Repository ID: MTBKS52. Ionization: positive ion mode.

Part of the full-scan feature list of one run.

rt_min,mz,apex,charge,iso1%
17.64,797.167,5.0e1,-,-
17.64,783.193,4.0e1,-,-
17.64,445.328,3.2e1,-,-
17.64,573.507,3.2e1,-,-
17.64,406.330,2.8e1,-,-
17.64,740.661,2.3e1,-,-
17.64,393.300,1.8e1,-,-
17.64,566.888,1.6e1,-,-
17.65,633.600,6.4e1,-,-
17.65,591.547,6.4e1,-,-
17.65,676.655,6.1e1,-,-
17.65,617.576,6.0e1,-,-
17.65,750.512,5.3e1,-,-
17.65,629.569,4.6e1,-,-
17.65,565.550,4.1e1,-,-
17.65,129.989,3.8e1,-,-
17.65,719.547,3.3e1,-,-
17.65,445.315,3.1e1,-,-
17.65,776.220,1.9e1,-,-
17.66,605.568,6.4e1,-,-
17.66,708.516,4.7e1,-,-
17.66,601.524,4.5e1,-,-
17.66,489.343,2.8e1,-,-
17.66,686.448,2.4e1,-,-
17.66,366.320,2.3e1,-,-
17.67,607.588,7.0e1,-,-
17.67,593.562,6.0e1,-,-
17.67,581.584,4.9e1,-,-
17.67,522.497,4.8e1,-,-
17.67,561.505,3.8e1,-,-
17.67,534.502,3.8e1,-,-
17.67,313.230,3.1e1,-,-
17.67,494.456,2.7e1,-,-
17.67,528.535,2.2e1,-,-
17.67,514.532,1.9e1,-,-
17.67,959.576,1.7e1,-,-
17.67,576.537,6.1e1,-,-
17.67,574.523,5.5e1,-,-
17.67,652.670,5.2e1,-,-
17.67,589.547,4.6e1,-,-
17.67,533.474,3.4e1,-,-
17.67,508.472,2.6e1,-,-
17.67,704.550,1.6e1,-,-
17.68,644.594,6.6e1,-,-
17.68,613.548,4.4e1,-,-
17.68,584.595,3.3e1,-,-
17.68,698.634,3.1e1,-,-
17.68,429.322,2.9e1,-,-
17.68,484.492,2.2e1,-,-
17.68,304.969,2.1e1,-,-
17.68,706.521,1.6e1,-,-
17.69,602.553,6.7e1,-,-
17.69,550.530,6.4e1,-,-
17.69,638.650,6.3e1,-,-
17.69,658.614,5.5e1,-,-
17.69,675.632,5.0e1,-,-
17.69,663.467,3.9e1,-,-
17.69,401.286,3.8e1,-,-
17.69,655.584,3.4e1,-,-
17.69,506.465,3.2e1,-,-
17.69,492.448,2.2e1,-,-
17.69,543.447,1.7e1,-,-
17.69,512.417,1.6e1,-,-
17.70,672.625,6.4e1,-,-
17.70,674.648,5.9e1,-,-
17.70,548.508,5.5e1,-,-
17.70,524.508,4.9e1,-,-
17.70,539.523,4.3e1,-,-
17.70,586.522,3.9e1,-,-
17.71,660.638,7.7e1,-,-
17.71,562.531,6.8e1,-,-
17.71,571.498,4.1e1,-,-
17.71,627.550,4.0e1,-,-
17.71,626.550,3.8e1,-,-
17.71,641.554,3.8e1,-,-
17.71,697.650,2.7e1,-,-
17.72,540.545,5.9e1,-,-
17.72,575.519,5.0e1,-,-
17.72,589.539,4.9e1,-,-
17.72,560.513,4.6e1,-,-
17.72,535.495,4.5e1,-,-
17.72,686.658,4.2e1,-,-
17.72,517.431,2.8e1,-,-
17.72,619.583,7.4e1,-,-
17.72,621.603,6.8e1,-,-
17.72,539.536,4.3e1,-,-
17.72,496.484,2.7e1,-,-
17.72,495.466,2.7e1,-,-
17.72,584.619,2.6e1,-,-
17.72,473.359,2.4e1,-,-
17.72,542.461,2.4e1,-,-
17.72,764.515,2.0e1,-,-
17.73,632.607,7.9e1,-,-
17.73,552.541,7.8e1,-,-
17.73,568.575,7.6e1,-,-
17.73,630.579,6.6e1,-,-
17.73,538.527,6.5e1,-,-
17.73,588.531,5.6e1,-,-
17.73,642.596,5.2e1,-,-
17.73,613.537,4.2e1,-,-
17.73,508.478,3.8e1,-,-
17.73,512.514,3.3e1,-,-
17.73,401.295,3.2e1,-,-
17.73,730.710,2.9e1,-,-
17.73,129.988,2.8e1,-,-
17.73,731.595,2.1e1,-,-
17.73,556.430,1.9e1,-,-
17.74,595.588,7.6e1,-,-
17.74,590.551,7.4e1,-,-
17.74,593.573,7.2e1,-,-
17.74,591.558,6.8e1,-,-
17.74,631.592,5.0e1,-,-
17.74,549.507,5.0e1,-,-
17.74,537.510,4.7e1,-,-
17.74,670.609,4.5e1,-,-
17.74,694.681,4.4e1,-,-
17.74,521.471,3.9e1,-,-
17.74,751.532,3.0e1,-,-
17.74,764.528,2.5e1,-,-
17.74,685.413,2.4e1,-,-
17.74,477.418,1.9e1,-,-
17.75,662.652,6.8e1,-,-
17.75,528.425,3.0e1,-,-
17.75,707.473,2.2e1,-,-
17.76,618.588,7.8e1,-,-
17.76,648.638,7.1e1,-,-
17.76,554.557,6.9e1,-,-
17.76,644.590,6.0e1,-,-
17.76,658.606,5.9e1,-,-
17.76,652.657,5.7e1,-,-
17.76,629.569,5.5e1,-,-
17.76,522.501,5.2e1,-,-
17.76,656.601,4.3e1,-,-
17.76,523.492,4.0e1,-,-
17.76,657.601,3.9e1,-,-
17.76,509.477,2.5e1,-,-
17.76,313.241,2.5e1,-,-
17.77,650.651,8.0e1,-,-
17.77,581.568,6.8e1,-,-
17.77,617.559,6.0e1,-,-
17.77,574.529,5.2e1,-,-
17.77,647.615,4.8e1,-,-
17.77,534.493,4.7e1,-,-
17.77,226.954,3.8e1,-,-
17.77,583.598,3.6e1,-,-
17.77,585.498,3.4e1,-,-
17.77,694.493,3.2e1,-,-
17.77,494.472,2.1e1,-,-
17.77,106.085,1.6e1,-,-
17.78,552.553,6.8e1,-,-
17.78,565.536,5.7e1,-,-
17.78,567.566,4.6e1,-,-
17.78,573.509,4.2e1,-,-
17.78,701.609,3.7e1,-,-
17.78,571.480,3.0e1,-,-
17.78,558.485,2.7e1,-,-
17.78,609.600,7.2e1,-,-
17.78,616.578,6.4e1,-,-
17.78,643.584,5.6e1,-,-
17.78,406.333,3.6e1,-,-
17.78,484.382,3.0e1,-,-
17.78,391.288,2.2e1,-,-
17.78,544.475,2.1e1,-,-
17.82,201.976,6.4e1,-,-
17.82,117.963,5.9e1,-,-
17.82,449.264,2.7e1,-,-
17.83,284.913,7.8e1,-,-
17.83,272.888,5.8e1,-,-
17.83,360.804,2.7e1,-,-
17.83,240.890,3.1e1,-,-
17.84,391.786,3.9e1,-,-
17.84,160.956,3.0e1,-,-
17.84,374.793,2.1e1,-,-
17.85,358.821,4.3e1,-,-
17.86,165.985,7.6e1,-,-
17.86,124.959,2.7e1,-,-
17.87,239.891,7.7e1,-,-
17.87,313.812,6.6e1,-,-
17.88,341.811,5.6e1,-,-
17.88,286.884,4.3e1,-,-
17.88,425.758,4.2e1,-,-
17.88,412.745,1.7e1,-,-
17.88,253.907,5.2e1,-,-
17.88,425.765,3.9e1,-,-
17.88,354.834,3.7e1,-,-
17.89,174.955,4.6e1,-,-
17.89,259.892,4.4e1,-,-
17.89,133.929,4.2e1,-,-
17.90,158.006,2.3e1,-,-
17.91,153.985,2.6e1,-,-
17.91,129.957,2.5e1,-,-
17.92,253.837,1.5e1,-,-
17.93,169.980,6.7e1,-,-
17.94,156.972,6.3e1,-,-
17.94,145.931,5.0e1,-,-
17.94,115.965,3.8e1,-,-
17.94,131.975,2.8e1,-,-
17.94,110.521,3.2e1,-,-
17.95,453.781,7.1e1,-,-
17.95,114.970,6.3e1,-,-
